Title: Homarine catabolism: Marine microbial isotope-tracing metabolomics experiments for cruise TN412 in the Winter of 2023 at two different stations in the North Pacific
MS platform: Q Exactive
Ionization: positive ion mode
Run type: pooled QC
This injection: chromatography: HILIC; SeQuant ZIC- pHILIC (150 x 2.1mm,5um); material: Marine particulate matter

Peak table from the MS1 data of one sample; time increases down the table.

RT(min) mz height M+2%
5.83 257.267 4.9e4 -
5.83 180.102 3.4e4 -
5.85 251.054 4.8e4 -
5.85 215.088 3.5e4 -
5.86 235.081 3.8e4 -
5.86 358.234 2.8e4 -
5.88 94.930 1.0e5 -
5.88 117.066 6.0e4 -
5.88 165.114 5.1e4 -
5.88 110.072 2.6e4 -
5.89 288.944 2.2e5 -
5.89 99.056 1.2e5 -
5.89 62.982 3.8e4 -
5.89 112.002 3.2e4 -
5.91 166.098 5.3e4 -
5.91 366.373 3.2e4 -
5.91 84.081 2.8e4 -
5.91 64.017 2.5e4 -
5.91 189.149 2.5e4 -
5.92 392.288 3.9e4 -
5.92 213.094 3.6e4 -
5.94 262.144 2.7e4 -
5.94 141.113 2.4e4 -
5.95 128.107 6.7e4 -
5.95 85.077 3.4e4 -
5.95 168.069 2.5e4 -
5.97 338.056 4.6e4 -
5.97 132.102 3.0e4 -
5.97 191.111 2.4e4 -
5.98 196.083 1.6e5 -
5.98 67.055 9.2e4 -
5.98 112.420 5.8e4 -
5.98 112.025 3.9e4 -
5.98 245.096 2.9e4 -
6.01 112.051 3.4e4 -
6.01 282.030 2.9e4 -
6.01 207.018 2.4e4 -
6.03 118.123 3.2e4 -
6.03 165.139 2.7e4 -
6.05 158.154 3.7e4 -
6.06 192.009 6.4e4 -
6.06 208.918 4.4e4 -
6.08 123.941 1.0e5 -
6.08 107.967 8.0e4 -
6.08 335.029 6.5e4 -
6.09 343.296 5.7e4 -
6.09 156.049 3.8e4 -
6.09 325.844 3.7e4 -
6.09 355.368 3.0e4 -
6.09 304.248 2.9e4 -
6.11 199.111 6.9e4 -
6.12 329.280 4.2e4 -
6.12 153.139 4.0e4 -
6.12 127.086 3.2e4 -
6.14 139.915 1.8e5 -
6.14 336.326 5.9e4 -
6.14 224.892 5.9e4 -
6.14 216.096 3.0e4 -
6.15 277.199 1.8e5 -
6.15 234.185 5.6e4 -
6.15 319.055 4.4e4 -
6.15 131.118 3.9e4 -
6.15 106.066 3.7e4 -
6.15 116.071 3.2e4 -
6.17 91.030 1.0e5 -
6.17 492.324 6.2e4 -
6.17 228.232 4.1e4 -
6.17 293.896 4.0e4 -
6.17 424.263 2.4e4 -
6.18 241.155 1.4e5 -
6.18 228.123 5.0e4 -
6.18 310.310 4.4e4 -
6.18 199.169 4.0e4 -
6.20 116.107 1.4e5 -
6.20 420.006 4.6e4 -
6.20 309.870 4.1e4 -
6.20 351.003 3.9e4 -
6.20 230.140 3.5e4 -
6.20 227.306 3.4e4 -
6.21 160.097 3.8e4 -
6.21 366.373 3.3e4 -
6.23 240.142 1.4e5 -
6.23 161.096 9.3e4 -
6.23 193.134 7.5e4 -
6.23 383.218 7.0e4 -
6.23 139.018 4.5e4 -
6.23 435.980 4.1e4 -
6.23 97.040 3.4e4 -
6.23 180.102 2.9e4 -
6.24 114.119 1.9e5 -
6.24 400.244 1.1e5 -
6.24 251.985 9.1e4 -
6.24 284.295 8.2e4 -
6.24 135.121 5.8e4 -
6.24 147.080 4.0e4 -
6.26 126.092 5.5e4 -
6.26 98.985 5.4e4 -
6.28 110.072 3.4e4 -
6.28 384.403 3.4e4 -
6.29 151.097 4.4e4 -
6.29 163.076 3.9e4 -
6.29 210.059 3.7e4 -
6.31 313.176 1.1e5 -
6.31 77.039 4.0e4 -
6.31 142.123 3.3e4 -
6.32 130.159 2.0e5 -
6.32 203.125 9.5e4 -
6.32 140.059 4.2e4 -
6.32 492.324 4.1e4 -
6.32 355.369 3.4e4 -
6.32 62.982 2.9e4 -
6.34 142.069 4.5e4 -
6.34 279.159 3.6e4 -
6.35 204.129 2.2e5 -
6.35 94.066 1.4e5 -
6.35 256.166 7.2e4 -
6.35 176.875 6.6e4 -
6.35 193.095 5.5e4 -
6.35 125.074 5.1e4 -
6.35 146.534 4.7e4 -
6.37 143.072 1.8e5 -
6.37 93.041 7.2e4 -
6.37 84.048 5.5e4 -
6.37 332.162 5.0e4 -
6.37 174.113 3.7e4 -
6.38 139.052 1.1e5 -
6.40 141.059 1.0e5 -
6.40 168.088 1.0e5 -
6.40 102.059 5.2e4 -
6.40 145.619 5.0e4 -
6.40 139.123 3.7e4 -
6.41 100.079 9.2e4 -
6.41 126.066 6.6e4 -
6.41 211.978 5.4e4 -
6.43 125.108 7.0e4 -
6.43 315.301 5.4e4 -
6.43 101.071 4.5e4 -
6.43 156.102 4.3e4 -
6.43 199.169 3.3e4 -
6.44 64.017 3.0e4 -
6.46 158.118 7.2e4 -
6.46 313.143 5.8e4 -
6.46 146.117 3.9e4 -
6.46 310.311 3.1e4 -
6.47 80.050 9.8e4 -
6.47 285.200 4.6e4 -
6.47 107.071 4.4e4 -
6.47 91.042 4.0e4 -
6.49 110.097 8.9e4 -
6.49 162.900 4.2e4 -
6.49 189.073 4.0e4 -
6.49 96.045 3.9e4 -
6.49 69.045 3.4e4 -
6.49 268.104 2.9e4 -
6.50 198.185 4.5e4 -
6.52 97.040 4.3e4 -
6.52 125.090 3.1e4 -
6.52 97.076 2.7e4 -
6.54 70.066 8.3e4 -
6.54 111.092 3.2e4 -
6.55 66.035 3.5e4 -
6.57 335.028 3.1e4 -
6.57 244.264 3.1e4 -
6.57 139.915 3.0e4 -
6.57 424.263 2.4e4 -
6.60 277.095 9.2e4 -
6.60 311.020 6.1e4 -
6.61 112.420 6.4e4 -
6.61 230.140 3.6e4 -
6.61 112.025 3.2e4 -
6.61 123.056 3.2e4 -
6.61 244.191 3.0e4 -
6.61 102.067 2.8e4 -
6.63 113.110 2.1e5 -
6.63 100.113 1.1e5 -
6.63 261.121 6.3e4 -
6.63 195.088 4.9e4 -
6.63 421.173 4.2e4 -
6.63 93.045 2.7e4 -
6.63 139.988 2.6e4 -
6.63 112.144 2.5e4 -
6.64 108.081 3.5e4 -
6.64 171.138 3.2e4 -
6.64 233.112 2.4e4 -
6.66 131.118 3.4e4 -
6.66 199.181 2.5e4 -
6.66 291.049 2.3e4 -
6.68 166.098 5.4e4 -
6.68 106.066 3.7e4 -
6.68 340.268 3.2e4 -
6.68 124.039 2.8e4 -
6.69 139.018 5.7e4 -
6.69 112.002 2.6e4 -
6.69 231.123 2.5e4 -
6.69 167.107 2.4e4 -
6.71 125.071 1.3e5 -
6.71 96.081 9.7e4 -
6.71 145.986 3.2e4 -
6.71 208.170 2.5e4 -
6.71 98.061 2.4e4 -
